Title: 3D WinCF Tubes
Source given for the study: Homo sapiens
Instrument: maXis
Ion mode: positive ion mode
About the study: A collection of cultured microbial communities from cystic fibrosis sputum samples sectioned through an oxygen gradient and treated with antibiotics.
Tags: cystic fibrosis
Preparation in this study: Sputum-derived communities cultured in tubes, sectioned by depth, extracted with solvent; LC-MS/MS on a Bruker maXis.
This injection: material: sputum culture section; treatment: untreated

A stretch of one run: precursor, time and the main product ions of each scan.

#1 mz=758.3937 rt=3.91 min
443.2510 <1.00> 326.1760 <0.45> 213.0869 <0.33> 298.1396 <0.23> 237.0912 <0.18> 613.3314 <0.18> 231.1719 <0.16> 344.1874 <0.16> 181.1053 <0.16> 326.2193 <0.15> 175.0731 <0.14> 120.0821 <0.14> 212.1063 <0.14> 470.9515 <0.14> 217.1238 <0.13> 412.2117 <0.13> 190.1423 <0.13> 582.0802 <0.12> 363.2124 <0.12> 298.1763 <0.12> 444.2510 <0.12> 442.1580 <0.12>

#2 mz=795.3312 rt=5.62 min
409.1614 <1.00> 410.1661 <0.16> 120.0789 <0.14> 164.9502 <0.10> 738.0124 <0.08> 119.0323 <0.08> 234.0251 <0.08> 411.1699 <0.08> 492.7412 <0.08> 408.2381 <0.08> 392.7364 <0.08> 671.0394 <0.08> 96.9177 <0.07> 105.0652 <0.07> 491.2466 <0.07> 686.8470 <0.07> 356.0052 <0.07> 538.8317 <0.07> 258.1539 <0.07> 461.9918 <0.07> 519.1641 <0.07> 358.7974 <0.07>

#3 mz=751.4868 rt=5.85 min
437.1935 <1.00> 438.2024 <0.42> 185.0750 <0.29> 243.1526 <0.15> 623.8848 <0.15> 222.9142 <0.14> 533.8677 <0.14> 285.1917 <0.14> 237.1305 <0.13> 710.8594 <0.13> 266.1607 <0.13> 417.0275 <0.12> 527.0462 <0.12> 652.6132 <0.12> 318.9356 <0.11> 539.2549 <0.11> 100.9430 <0.11> 401.2268 <0.11> 502.0899 <0.11> 622.0590 <0.11> 623.8253 <0.11> 197.1289 <0.11>

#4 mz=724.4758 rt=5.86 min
437.1937 <1.00> 409.1573 <0.19> 96.9194 <0.16> 593.1180 <0.15> 438.2032 <0.15> 162.0699 <0.14> 223.1161 <0.14> 158.9847 <0.13> 290.1444 <0.13> 337.2783 <0.13> 580.9285 <0.13> 197.0787 <0.13> 545.2354 <0.13> 409.2538 <0.13> 605.0576 <0.13> 600.1097 <0.12> 629.9968 <0.11> 123.0363 <0.11> 295.2770 <0.11> 430.6588 <0.11> 524.1160 <0.11> 184.1675 <0.10>

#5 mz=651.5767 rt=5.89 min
337.2828 <1.00> 338.2831 <0.21> 437.1919 <0.11> 159.1152 <0.09> 288.2484 <0.09> 129.0980 <0.09> 438.1848 <0.08> 435.2711 <0.08> 145.1123 <0.07> 362.8069 <0.07> 319.9805 <0.07> 474.9239 <0.07> 450.7045 <0.07> 110.0682 <0.07> 367.0180 <0.07> 339.2978 <0.06> 373.1940 <0.06> 438.0292 <0.06> 338.2477 <0.06> 337.1884 <0.06> 456.1691 <0.06> 504.8514 <0.06>

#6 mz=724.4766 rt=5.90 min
437.1933 <1.00> 438.1950 <0.28> 337.2848 <0.18> 437.2848 <0.18> 122.0593 <0.16> 120.9856 <0.14> 410.1597 <0.14> 216.1318 <0.13> 356.0311 <0.13> 370.7939 <0.13> 383.9575 <0.13> 115.9574 <0.13> 168.8561 <0.12> 438.3080 <0.12> 136.1159 <0.11> 298.9257 <0.11> 304.2869 <0.11> 573.1460 <0.11> 596.1434 <0.11> 335.6679 <0.11> 399.1118 <0.11> 337.9005 <0.11>

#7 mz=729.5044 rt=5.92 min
315.3022 <1.00> 297.2871 <0.29> 268.2624 <0.23> 438.1935 <0.21> 437.1926 <0.20> 337.2771 <0.18> 270.9367 <0.15> 512.1131 <0.14> 375.1436 <0.13> 656.1178 <0.13> 439.1950 <0.13> 269.2771 <0.13> 542.3021 <0.12> 313.1688 <0.12> 216.1231 <0.12> 701.1107 <0.11> 316.3039 <0.11> 125.0290 <0.11> 338.1017 <0.11> 506.8635 <0.11> 412.7283 <0.11> 110.0682 <0.10>

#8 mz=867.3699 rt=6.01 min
453.1680 <1.00> 454.1749 <0.39> 437.2054 <0.11> 370.2276 <0.10> 173.1163 <0.08> 145.9877 <0.07> 455.1663 <0.07> 438.1989 <0.07> 455.9835 <0.07> 167.0759 <0.07> 543.0706 <0.07> 107.9636 <0.07> 529.9578 <0.07> 493.2217 <0.07> 757.6346 <0.07> 210.0499 <0.07> 606.5505 <0.06> 642.3411 <0.06> 833.4142 <0.06> 695.6943 <0.06> 50.0758 <0.06> 335.1655 <0.06>

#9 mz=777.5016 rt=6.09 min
437.1931 <1.00> 438.2002 <0.48> 363.2995 <0.18> 709.0070 <0.16> 547.2899 <0.13> 454.1677 <0.13> 540.0779 <0.12> 448.3068 <0.12> 685.2587 <0.12> 254.1547 <0.11> 176.1162 <0.11> 687.1176 <0.11> 771.6793 <0.11> 241.9612 <0.11> 364.1942 <0.11> 403.0293 <0.10> 674.3903 <0.10> 135.0813 <0.10> 531.1348 <0.10> 184.0734 <0.09> 234.0797 <0.09> 186.1342 <0.09>

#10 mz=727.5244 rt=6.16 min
313.3212 <1.00> 314.3245 <0.34> 438.1968 <0.18> 270.1227 <0.17> 437.1952 <0.16> 117.0862 <0.14> 313.3695 <0.13> 416.8619 <0.13> 454.1550 <0.13> 493.3281 <0.13> 438.9869 <0.12> 625.1180 <0.12> 355.3340 <0.12> 298.2939 <0.12> 313.7919 <0.12> 477.2013 <0.12> 508.7226 <0.12> 524.9365 <0.12> 643.0573 <0.12> 254.1420 <0.12> 372.2157 <0.12> 420.9181 <0.12>

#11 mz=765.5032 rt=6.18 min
437.1952 <1.00> 351.3009 <0.26> 311.2550 <0.18> 439.1977 <0.17> 217.0713 <0.17> 438.1999 <0.13> 357.1465 <0.13> 496.2513 <0.12> 218.1416 <0.12> 397.0304 <0.12> 404.2119 <0.12> 353.2204 <0.11> 184.0736 <0.11> 351.3363 <0.10> 696.1151 <0.10> 151.0729 <0.10> 293.1428 <0.10> 454.1851 <0.10> 185.0756 <0.10> 247.1152 <0.10> 556.8792 <0.10> 649.4402 <0.10>

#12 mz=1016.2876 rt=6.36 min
215.1398 <1.00> 286.1740 <0.24> 75.0003 <0.16> 257.1456 <0.14> 201.1212 <0.13> 168.0410 <0.13> 216.1379 <0.13> 809.7874 <0.13> 496.2347 <0.13> 743.9482 <0.12> 104.1012 <0.12> 584.2837 <0.11> 888.0470 <0.11> 878.7299 <0.11> 417.2436 <0.11> 462.3550 <0.11> 173.1375 <0.11> 516.2919 <0.11> 655.3649 <0.11> 856.9523 <0.10> 678.3091 <0.10> 693.1180 <0.10>

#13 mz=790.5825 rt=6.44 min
184.0721 <1.00> 117.0875 <0.39> 605.5535 <0.37> 607.5585 <0.23> 606.5657 <0.18> 86.0947 <0.17> 349.2474 <0.16> 572.7329 <0.16> 606.6885 <0.15> 369.1428 <0.15> 198.1635 <0.14> 98.9479 <0.14> 284.2198 <0.14> 682.8054 <0.14> 330.9977 <0.13> 362.1527 <0.13> 129.0982 <0.13> 233.1775 <0.13> 335.1806 <0.13> 242.9580 <0.13> 331.8409 <0.13> 658.1058 <0.13>

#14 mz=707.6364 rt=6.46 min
365.3135 <1.00> 366.3165 <0.20> 363.2963 <0.20> 364.2954 <0.10> 367.3223 <0.09> 366.3632 <0.05> 168.0331 <0.04> 365.3745 <0.04> 363.3409 <0.04> 428.2699 <0.04> 627.8190 <0.03> 365.1136 <0.03> 359.0681 <0.03> 510.2432 <0.03> 67.9501 <0.03> 307.9805 <0.03> 361.3165 <0.03> 349.3159 <0.03> 367.6999 <0.03> 373.1709 <0.03> 634.3557 <0.03> 704.3246 <0.03>

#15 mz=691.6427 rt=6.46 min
365.3124 <1.00> 349.3192 <0.30> 363.3013 <0.24> 366.3179 <0.21> 352.3461 <0.12> 361.3165 <0.10> 350.3217 <0.09> 516.2292 <0.09> 265.1469 <0.08> 327.3320 <0.08> 343.2711 <0.08> 357.1458 <0.08> 522.2523 <0.08> 351.2611 <0.07> 371.2150 <0.07> 391.2796 <0.07> 89.0579 <0.07> 229.2237 <0.07> 364.3494 <0.07> 537.1342 <0.07> 326.3339 <0.07> 579.4113 <0.07>

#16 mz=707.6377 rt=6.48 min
365.3148 <1.00> 366.3167 <0.32> 363.2990 <0.12> 367.3181 <0.05> 364.2997 <0.04>

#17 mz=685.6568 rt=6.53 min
325.3226 <1.00> 343.3330 <0.80> 296.2971 <0.32> 344.3343 <0.31> 326.3224 <0.28> 341.3227 <0.22> 45.0605 <0.17> 365.3210 <0.16> 325.3802 <0.14> 633.9017 <0.13> 297.2971 <0.13> 204.1177 <0.13> 339.2802 <0.13> 216.0622 <0.12> 283.1152 <0.12> 105.0976 <0.12> 318.1065 <0.12> 507.2584 <0.11> 222.7726 <0.11> 308.2883 <0.11> 397.1930 <0.11> 443.0912 <0.11>

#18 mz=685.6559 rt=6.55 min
343.3332 <1.00> 325.3204 <0.48> 296.2965 <0.37> 344.3321 <0.24> 365.3157 <0.24> 326.3181 <0.19> 298.2940 <0.18> 450.2536 <0.16> 393.9743 <0.16> 311.3144 <0.15> 338.3212 <0.14> 393.0516 <0.13> 445.2692 <0.13> 58.8892 <0.13> 324.2943 <0.13> 166.8732 <0.12> 444.8624 <0.12> 289.3094 <0.12> 507.2398 <0.12> 595.2272 <0.12> 254.1389 <0.12> 328.3362 <0.12>

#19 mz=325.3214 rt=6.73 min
325.3220 <1.00> 141.1021 <0.10> 310.3123 <0.09> 255.2805 <0.06> 227.1402 <0.05> 209.1064 <0.05> 237.1190 <0.05> 97.1038 <0.05> 123.1134 <0.05> 142.1039 <0.04> 99.0409 <0.04> 128.0920 <0.04> 98.9757 <0.04> 185.0675 <0.04> 160.0799 <0.04> 308.3161 <0.04> 96.0761 <0.04> 105.0608 <0.04> 221.1079 <0.04> 202.1288 <0.04> 95.0811 <0.03> 211.1782 <0.03>

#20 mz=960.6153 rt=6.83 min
480.3089 <1.00> 481.3119 <0.47> 339.2875 <0.47> 462.2997 <0.18> 340.2914 <0.12> 482.3224 <0.09> 419.2688 <0.08> 463.3004 <0.08> 839.6592 <0.07> 502.2916 <0.07> 308.3005 <0.07> 124.0131 <0.06> 301.6750 <0.06> 155.0050 <0.06> 679.4539 <0.06> 507.2713 <0.06> 664.4134 <0.05> 476.2640 <0.05> 265.2639 <0.05> 292.2551 <0.05> 463.2134 <0.05> 959.0141 <0.05>

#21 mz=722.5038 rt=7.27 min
184.0711 <1.00> 133.0834 <0.25> 130.0758 <0.20> 291.2271 <0.20> 722.5021 <0.18> 545.3713 <0.17> 120.9704 <0.17> 313.2077 <0.16> 623.5140 <0.16> 149.0954 <0.16> 85.0959 <0.16> 353.2202 <0.15> 89.0554 <0.15> 395.8032 <0.15> 155.0074 <0.14> 209.1235 <0.13> 258.0102 <0.13> 365.3219 <0.13> 292.2361 <0.13> 405.9359 <0.12> 185.0746 <0.12> 471.8580 <0.12>

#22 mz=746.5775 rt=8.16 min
184.0718 <1.00> 605.5460 <0.56> 606.5512 <0.21> 185.0801 <0.17> 265.2582 <0.14> 577.5287 <0.08> 605.6143 <0.08> 339.2910 <0.07> 605.6503 <0.07> 308.2964 <0.07> 135.1131 <0.07> 706.3109 <0.06> 604.5472 <0.06> 604.7122 <0.06> 609.1931 <0.06> 80.0192 <0.06> 261.2164 <0.06> 537.5499 <0.06> 727.0268 <0.06> 742.5341 <0.06> 187.0658 <0.06> 604.6095 <0.06>

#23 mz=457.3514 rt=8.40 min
457.3489 <1.00> 184.0681 <0.22> 127.1519 <0.19> 228.1869 <0.18> 214.0796 <0.16> 107.0815 <0.14> 315.2868 <0.14> 181.0252 <0.13> 133.1270 <0.13> 157.0759 <0.13> 183.0340 <0.13> 188.0676 <0.13> 144.0798 <0.12> 291.1855 <0.11> 379.3152 <0.11> 119.0844 <0.11> 168.0816 <0.11> 210.0905 <0.11> 324.3516 <0.11> 387.1351 <0.11> 145.0790 <0.11> 438.3393 <0.10>

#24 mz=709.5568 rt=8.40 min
379.2829 <1.00> 353.2663 <0.85> 380.2866 <0.23> 354.2708 <0.22> 378.3323 <0.13> 378.2953 <0.12> 355.2734 <0.10> 381.2829 <0.09> 304.7487 <0.08> 377.2704 <0.08> 255.7800 <0.07> 382.3354 <0.07> 76.9688 <0.06> 140.0614 <0.06> 164.9273 <0.06> 215.9977 <0.06> 521.4221 <0.06> 320.1872 <0.06> 220.0481 <0.05> 235.0023 <0.05> 291.1788 <0.05> 364.2779 <0.05>

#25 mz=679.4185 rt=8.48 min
679.4206 <1.00> 349.2180 <0.06> 379.2710 <0.05> 350.2036 <0.05> 291.1924 <0.04> 662.2581 <0.04> 287.2068 <0.03> 353.2635 <0.03> 175.1390 <0.03> 449.1745 <0.03> 677.7917 <0.03> 268.1114 <0.03> 350.2279 <0.03> 499.3379 <0.03> 608.3886 <0.03> 319.1494 <0.03> 219.1085 <0.03> 311.1532 <0.03> 201.1097 <0.03> 168.0694 <0.03> 219.1794 <0.03> 323.1898 <0.03>

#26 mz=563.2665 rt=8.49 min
563.2629 <1.00> 128.1040 <0.08> 165.1341 <0.08> 424.9285 <0.07> 505.2423 <0.06> 201.2506 <0.06> 504.2529 <0.06> 213.0773 <0.06> 546.3698 <0.06> 105.1056 <0.06> 212.0311 <0.06> 164.9324 <0.06> 170.1503 <0.06> 449.2839 <0.06> 125.0026 <0.05> 231.1935 <0.05> 104.1053 <0.05> 184.0708 <0.05> 445.2258 <0.05> 308.2252 <0.05> 505.3613 <0.05> 315.2338 <0.05>

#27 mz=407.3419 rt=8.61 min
407.3414 <1.00> 184.0723 <0.24> 182.0816 <0.18> 264.2669 <0.08> 125.0026 <0.08> 196.0974 <0.04> 183.0810 <0.04> 166.0959 <0.04> 405.2472 <0.04> 203.1784 <0.03> 82.0646 <0.03> 159.1128 <0.03> 152.0321 <0.03> 180.0609 <0.03> 149.0152 <0.03> 143.0865 <0.03> 166.0652 <0.03> 270.3318 <0.03> 182.0428 <0.03> 195.1195 <0.03> 87.1009 <0.03> 109.0882 <0.03>

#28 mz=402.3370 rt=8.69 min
121.0619 <1.00> 184.0744 <0.32> 358.3119 <0.13> 183.9980 <0.12> 147.1117 <0.11> 185.0836 <0.11> 265.2736 <0.11> 122.9726 <0.10> 157.1382 <0.10> 264.2651 <0.10> 298.2975 <0.10> 360.9997 <0.10> 183.1147 <0.09> 219.2144 <0.09> 213.1119 <0.09> 211.0481 <0.08> 222.2238 <0.08> 148.0728 <0.08> 182.1529 <0.08> 321.2195 <0.07> 168.9777 <0.07> 345.1820 <0.07>

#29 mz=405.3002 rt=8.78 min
264.2700 <1.00> 120.0775 <0.56> 184.0729 <0.48> 182.0804 <0.29> 123.0411 <0.26> 166.0859 <0.23> 124.9989 <0.20> 185.0945 <0.18> 98.9826 <0.18> 121.0799 <0.18> 364.2250 <0.18> 317.1181 <0.16> 116.9831 <0.16> 183.0852 <0.15> 185.0161 <0.15> 174.9918 <0.15> 243.0511 <0.14> 122.0596 <0.14> 189.0040 <0.13> 185.0714 <0.13> 262.2567 <0.13> 302.7949 <0.13>

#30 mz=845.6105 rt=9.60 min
845.6102 <1.00> 184.0716 <0.92> 661.6194 <0.22> 297.0956 <0.15> 185.0734 <0.11> 662.6123 <0.11> 251.0901 <0.11> 97.1018 <0.10> 279.0876 <0.09> 842.6690 <0.09> 511.3940 <0.08> 663.6293 <0.08> 458.3459 <0.08> 489.0989 <0.07> 263.0894 <0.07> 319.2737 <0.07> 360.1580 <0.07> 843.6577 <0.07> 352.2607 <0.07> 733.4509 <0.07> 178.0208 <0.07> 354.2222 <0.07>

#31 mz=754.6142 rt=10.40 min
253.0711 <1.00> 184.0712 <0.35> 254.0786 <0.30> 207.0601 <0.25> 181.0500 <0.24> 145.9978 <0.15> 265.2580 <0.15> 235.0616 <0.14> 356.7867 <0.14> 209.0817 <0.13> 236.0584 <0.13> 332.2364 <0.12> 338.7061 <0.11> 176.9910 <0.11> 229.1343 <0.11> 231.2062 <0.11> 655.5702 <0.11> 199.0996 <0.11> 163.1100 <0.11> 539.4457 <0.10> 617.5223 <0.10> 163.0698 <0.10>

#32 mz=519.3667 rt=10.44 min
519.3691 <1.00> 407.2392 <0.50> 408.2493 <0.23> 295.1138 <0.15> 516.3767 <0.14> 516.4048 <0.13> 517.3913 <0.13> 240.0639 <0.12> 433.3546 <0.12> 120.0759 <0.12> 158.9604 <0.12> 397.3673 <0.11> 178.9082 <0.11> 307.1067 <0.11> 131.0508 <0.11> 348.7188 <0.11> 250.9931 <0.10> 163.0490 <0.10> 381.3574 <0.10> 389.0274 <0.10> 447.2775 <0.10> 463.2927 <0.10>

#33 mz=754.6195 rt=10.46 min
253.0710 <1.00> 181.0498 <0.28> 254.0703 <0.17> 101.0687 <0.15> 209.0816 <0.15> 87.0426 <0.13> 181.0889 <0.12> 184.0702 <0.11> 163.0706 <0.10> 271.0835 <0.10> 272.0873 <0.09> 207.0642 <0.09> 225.0800 <0.09> 253.1105 <0.09> 164.0762 <0.07> 235.0974 <0.07> 169.1074 <0.07> 752.7952 <0.07> 384.2239 <0.07> 611.4487 <0.07> 191.0749 <0.07> 443.2593 <0.07>

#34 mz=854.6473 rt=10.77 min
854.6437 <1.00> 348.1464 <0.24> 118.0800 <0.24> 218.9144 <0.17> 718.4551 <0.16> 221.0845 <0.16> 258.1499 <0.16> 117.0884 <0.15> 185.0701 <0.15> 184.0704 <0.15> 665.5002 <0.14> 742.5460 <0.14> 311.1077 <0.14> 350.2305 <0.13> 806.5836 <0.13> 188.1004 <0.13> 227.1971 <0.13> 235.0603 <0.12> 325.1290 <0.12> 196.8309 <0.12> 405.1475 <0.12> 675.9714 <0.12>

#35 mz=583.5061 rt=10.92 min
115.0820 <1.00> 282.2773 <0.51> 156.9837 <0.50> 284.2834 <0.50> 133.0857 <0.48> 328.2223 <0.46> 437.1938 <0.44> 311.2197 <0.43> 341.2693 <0.43> 286.9912 <0.42> 297.2958 <0.42> 410.1359 <0.42> 233.0226 <0.41> 266.2878 <0.41> 213.0512 <0.41> 281.2983 <0.40> 140.1814 <0.39> 211.0423 <0.38> 232.7769 <0.38> 545.3619 <0.38> 200.9518 <0.36> 299.3042 <0.36>

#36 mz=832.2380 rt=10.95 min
355.0693 <1.00> 356.0744 <0.33> 281.0504 <0.32> 184.0717 <0.31> 299.0604 <0.31> 503.1125 <0.27> 99.0905 <0.25> 357.0767 <0.23> 282.0477 <0.21> 429.0864 <0.20> 415.0330 <0.18> 692.4252 <0.17> 286.0093 <0.16> 181.0603 <0.15> 775.5347 <0.15> 239.0950 <0.15> 146.9765 <0.15> 416.0976 <0.14> 149.0479 <0.14> 697.3070 <0.14> 97.0589 <0.14> 241.0998 <0.14>

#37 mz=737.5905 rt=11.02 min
253.0703 <1.00> 271.0791 <0.18> 235.0607 <0.17> 209.0835 <0.17> 181.0492 <0.16> 191.0667 <0.15> 207.0641 <0.14> 735.5049 <0.12> 734.5000 <0.11> 163.0730 <0.11> 176.0667 <0.11> 444.1343 <0.10> 734.5957 <0.10> 182.0449 <0.10> 219.1267 <0.10> 600.4954 <0.10> 254.0766 <0.10> 276.8757 <0.09> 136.0515 <0.09> 361.0120 <0.09> 399.2245 <0.09> 225.0784 <0.09>

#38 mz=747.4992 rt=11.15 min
709.3811 <1.00> 747.4986 <0.44> 251.0915 <0.34> 710.3871 <0.27> 605.5507 <0.25> 711.3820 <0.21> 184.0710 <0.18> 253.1038 <0.13> 264.2741 <0.13> 609.5512 <0.13> 355.3380 <0.12> 415.0135 <0.12> 192.1349 <0.12> 463.2361 <0.12> 684.4945 <0.11> 714.2307 <0.11> 708.8806 <0.10> 744.5372 <0.10> 608.5799 <0.10> 223.0959 <0.10> 672.9462 <0.10> 680.4251 <0.10>

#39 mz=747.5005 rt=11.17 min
709.3785 <1.00> 747.4987 <0.40> 184.0733 <0.21> 710.3864 <0.19> 711.3859 <0.18> 269.0972 <0.14> 251.0889 <0.14> 400.9734 <0.10> 251.1156 <0.10> 605.5435 <0.10> 151.0109 <0.09> 685.5201 <0.09> 687.4716 <0.09> 633.4414 <0.08> 336.8169 <0.08> 729.5379 <0.08> 205.0930 <0.08> 252.1026 <0.08> 163.0793 <0.08> 553.3623 <0.08> 523.2490 <0.08> 166.8220 <0.07>

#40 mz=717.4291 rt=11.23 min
497.2829 <1.00> 498.2835 <0.74> 717.4226 <0.63> 193.1556 <0.21> 151.1107 <0.20> 154.1606 <0.18> 521.5750 <0.17> 499.2928 <0.16> 441.2198 <0.15> 497.3505 <0.15> 566.5022 <0.15> 222.9843 <0.13> 355.0853 <0.13> 476.3145 <0.13> 714.1391 <0.13> 498.3817 <0.12> 507.3727 <0.12> 339.2855 <0.12> 362.0147 <0.12> 189.0459 <0.12> 232.0843 <0.12> 298.9794 <0.12>

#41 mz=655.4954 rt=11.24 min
655.4948 <1.00> 164.0067 <0.12> 105.0736 <0.10> 163.1461 <0.09> 117.0934 <0.09> 233.0180 <0.09> 165.1632 <0.09> 405.0097 <0.08> 589.4783 <0.08> 226.9599 <0.08> 261.2173 <0.08> 324.2497 <0.08> 590.4778 <0.08> 591.4733 <0.08> 104.0045 <0.08> 243.2073 <0.08> 376.6877 <0.08> 121.1045 <0.07> 243.8774 <0.07> 338.3049 <0.07> 283.2671 <0.07> 340.3152 <0.07>

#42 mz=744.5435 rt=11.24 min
251.0910 <1.00> 744.5384 <0.92> 269.1030 <0.77> 184.0732 <0.63> 709.3809 <0.43> 206.9142 <0.42> 308.3003 <0.42> 364.1680 <0.42> 99.1206 <0.38> 309.2294 <0.38> 162.1345 <0.37> 284.1946 <0.37> 606.5548 <0.36> 267.0872 <0.35> 475.3064 <0.35> 503.5249 <0.35> 126.8591 <0.34> 381.2229 <0.34> 628.4513 <0.34> 327.1699 <0.34> 371.1871 <0.34> 741.5689 <0.34>

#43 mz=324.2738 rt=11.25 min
324.2747 <1.00> 112.0191 <0.20> 235.1195 <0.16> 306.2584 <0.16> 136.0983 <0.16> 227.1744 <0.15> 99.0117 <0.15> 137.0785 <0.15> 156.0818 <0.13> 161.1287 <0.12> 212.0990 <0.12> 139.0970 <0.12> 280.1542 <0.12> 310.1494 <0.11> 201.0545 <0.11> 158.9634 <0.10> 251.0948 <0.09> 321.9629 <0.09>

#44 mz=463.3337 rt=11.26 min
251.0847 <1.00> 351.2071 <0.65> 463.3350 <0.54> 252.0845 <0.35> 239.0821 <0.31> 352.2166 <0.15> 168.0395 <0.15> 322.1749 <0.15> 301.2108 <0.15> 271.7965 <0.14> 443.3947 <0.14> 176.0778 <0.13> 134.0146 <0.12> 376.3098 <0.12> 139.1556 <0.12> 317.1445 <0.12> 157.1317 <0.12> 158.9660 <0.11> 272.1046 <0.11> 165.9331 <0.11> 151.0127 <0.11> 234.0448 <0.11>

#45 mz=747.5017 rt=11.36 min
709.3821 <1.00> 710.3866 <0.35> 711.3831 <0.19> 747.4985 <0.10> 184.0743 <0.09> 605.5642 <0.05> 119.0934 <0.05> 709.5391 <0.05> 744.5317 <0.05> 233.0809 <0.05> 729.8020 <0.04> 742.5736 <0.04> 219.8337 <0.04> 176.0640 <0.04> 251.0942 <0.04> 606.6017 <0.04> 684.5637 <0.03> 704.4276 <0.03> 233.0263 <0.03> 636.0815 <0.03> 745.4178 <0.03> 293.1025 <0.03>

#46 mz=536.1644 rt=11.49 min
299.0609 <1.00> 282.2805 <0.54> 300.0603 <0.37> 415.0311 <0.28> 281.0495 <0.27> 149.0439 <0.23> 262.2525 <0.20> 418.0352 <0.20> 359.0278 <0.18> 222.0872 <0.18> 281.2893 <0.17> 497.0301 <0.16> 344.9814 <0.15> 196.8780 <0.14> 313.3152 <0.14> 101.0689 <0.13> 381.7987 <0.13> 345.9760 <0.13> 379.1350 <0.13> 149.0598 <0.13> 300.3077 <0.13> 167.0586 <0.12>

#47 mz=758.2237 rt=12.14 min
299.0628 <1.00> 239.0932 <0.46> 504.1066 <0.42> 253.0679 <0.42> 355.0696 <0.41> 415.0311 <0.39> 281.0535 <0.37> 300.0617 <0.36> 430.0936 <0.36> 416.0356 <0.34> 149.0446 <0.31> 359.0305 <0.30> 225.0471 <0.26> 341.0200 <0.24> 361.0284 <0.23> 417.0463 <0.22> 503.1132 <0.22> 429.0905 <0.21> 226.0388 <0.21> 295.1013 <0.21> 221.0842 <0.19> 356.0695 <0.18>

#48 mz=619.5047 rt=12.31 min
619.5041 <1.00> 137.0674 <0.46> 363.2637 <0.24> 505.4363 <0.19> 602.5046 <0.19> 339.2450 <0.15> 337.3329 <0.14> 601.4923 <0.14> 104.0065 <0.14> 574.3876 <0.14> 494.5546 <0.14> 204.9799 <0.13> 255.9212 <0.13> 384.2989 <0.13> 93.9201 <0.13> 162.9987 <0.13> 401.0467 <0.13> 292.1478 <0.12> 176.0634 <0.12> 190.9666 <0.12> 350.3140 <0.12> 200.9529 <0.12>

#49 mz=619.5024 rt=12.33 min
137.0672 <1.00> 619.5063 <0.80> 505.4289 <0.41> 363.2715 <0.30> 186.0238 <0.20> 153.0589 <0.20> 617.4125 <0.20> 264.0101 <0.19> 558.5427 <0.18> 241.0107 <0.18> 345.2525 <0.18> 507.4225 <0.18> 344.2236 <0.18> 553.3122 <0.17> 616.5932 <0.17> 561.4404 <0.16> 137.0947 <0.16> 337.9716 <0.16> 517.3196 <0.16> 270.2348 <0.16> 347.2619 <0.16> 480.4045 <0.16>

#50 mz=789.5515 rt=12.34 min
789.5503 <1.00> 184.0736 <0.54> 663.5148 <0.32> 226.9512 <0.30> 186.0754 <0.28> 124.0844 <0.27> 185.0779 <0.27> 729.5343 <0.26> 786.5953 <0.20> 195.0591 <0.19> 467.3840 <0.18> 468.8119 <0.17> 507.3850 <0.17> 556.8293 <0.17> 365.2245 <0.16> 279.0824 <0.16> 766.8253 <0.15> 264.1296 <0.15> 528.8763 <0.15> 133.8624 <0.14> 571.9121 <0.14> 580.1992 <0.13>

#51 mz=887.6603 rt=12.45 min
887.6597 <1.00> 226.9516 <0.50> 158.9628 <0.30> 885.6556 <0.29> 294.9383 <0.27> 613.4811 <0.23> 843.1378 <0.22> 517.4093 <0.21> 613.5144 <0.20> 559.4020 <0.19> 605.5787 <0.18> 176.0666 <0.17> 200.9494 <0.17> 364.0434 <0.16> 477.9018 <0.16> 522.2723 <0.16> 616.5017 <0.16> 206.8934 <0.15> 382.1613 <0.15> 605.5053 <0.15> 343.0845 <0.15> 173.1509 <0.14>

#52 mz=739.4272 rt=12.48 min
613.4793 <1.00> 614.4820 <0.23> 146.9261 <0.17> 310.2983 <0.16> 80.9430 <0.16> 153.0536 <0.15> 279.1256 <0.15> 642.5590 <0.15> 311.2655 <0.15> 158.9551 <0.15> 639.4639 <0.14> 737.4446 <0.14> 465.9784 <0.14> 541.0029 <0.14> 157.1183 <0.13> 577.4476 <0.13> 167.8866 <0.12> 602.5829 <0.12> 352.7984 <0.12> 334.1807 <0.12> 367.2929 <0.12> 436.9864 <0.12>

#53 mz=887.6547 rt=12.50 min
887.6500 <1.00> 226.9518 <0.40> 158.9639 <0.25> 227.9494 <0.21> 381.1547 <0.20> 211.0911 <0.16> 264.1024 <0.15> 117.0861 <0.14> 95.0441 <0.13> 719.8824 <0.13> 283.0209 <0.13> 232.2007 <0.13> 380.3202 <0.13> 167.0707 <0.12> 307.0800 <0.12> 87.9732 <0.12> 290.0736 <0.12> 403.3483 <0.12> 524.8676 <0.12> 382.1677 <0.12> 253.8788 <0.11> 885.6807 <0.11>

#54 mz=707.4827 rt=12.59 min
639.4960 <1.00> 640.5001 <0.58> 642.4957 <0.13> 641.5031 <0.12> 367.3651 <0.05> 365.9606 <0.05> 173.0617 <0.04> 299.1942 <0.04> 639.3278 <0.04> 663.4147 <0.04> 90.9724 <0.04> 703.6823 <0.04> 104.1317 <0.04> 495.2818 <0.04> 604.5947 <0.04> 327.2076 <0.04> 560.7180 <0.04> 265.1797 <0.04> 297.1074 <0.04> 308.3404 <0.04> 328.0783 <0.04> 636.4009 <0.04>

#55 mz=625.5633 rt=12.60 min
625.5619 <1.00> 560.5025 <0.83> 561.5022 <0.32> 209.1896 <0.19> 179.1445 <0.17> 385.3029 <0.16> 141.0654 <0.15> 622.4523 <0.15> 298.2597 <0.14> 117.0777 <0.14> 512.2665 <0.14> 115.0794 <0.14> 87.9696 <0.14> 118.0843 <0.13> 477.3839 <0.13> 333.1819 <0.13> 432.3074 <0.13> 350.2704 <0.13> 342.1676 <0.12> 355.2818 <0.12> 601.5096 <0.12> 429.2708 <0.12>

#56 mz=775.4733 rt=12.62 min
639.4971 <1.00> 640.5013 <0.44> 337.2048 <0.19> 773.6188 <0.16> 641.4930 <0.14> 184.0703 <0.13> 287.7035 <0.13> 161.1108 <0.11> 221.1415 <0.11> 297.2731 <0.10> 162.9986 <0.10> 205.1050 <0.10> 182.1483 <0.10> 662.5013 <0.09> 642.5161 <0.09> 68.0489 <0.09> 124.0801 <0.09> 447.3667 <0.09> 390.8574 <0.08> 263.1422 <0.08> 397.2458 <0.08> 351.1961 <0.08>

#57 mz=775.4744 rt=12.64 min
639.4976 <1.00> 640.5011 <0.50> 641.5087 <0.30> 184.0698 <0.28> 773.6092 <0.23> 408.9474 <0.20> 169.1259 <0.16> 492.2498 <0.15> 341.3205 <0.15> 433.3021 <0.14> 517.1125 <0.14> 291.1837 <0.14> 175.1373 <0.13> 771.4022 <0.13> 773.5126 <0.13> 661.6119 <0.12> 706.4534 <0.12> 420.3864 <0.12> 604.5391 <0.12> 155.1691 <0.12> 90.9767 <0.12> 297.1021 <0.12>

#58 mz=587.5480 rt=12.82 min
587.5499 <1.00> 226.9523 <0.19> 545.3621 <0.12> 233.0227 <0.12> 148.0124 <0.11> 158.9621 <0.10> 125.0780 <0.10> 220.9603 <0.10> 262.9347 <0.10> 257.9113 <0.09> 578.6613 <0.09> 447.2597 <0.08> 388.3838 <0.08> 176.0609 <0.08> 585.4760 <0.08> 300.8469 <0.08> 313.1972 <0.08> 162.0501 <0.08> 376.9750 <0.08> 388.3564 <0.07> 327.3334 <0.07> 265.2703 <0.07>
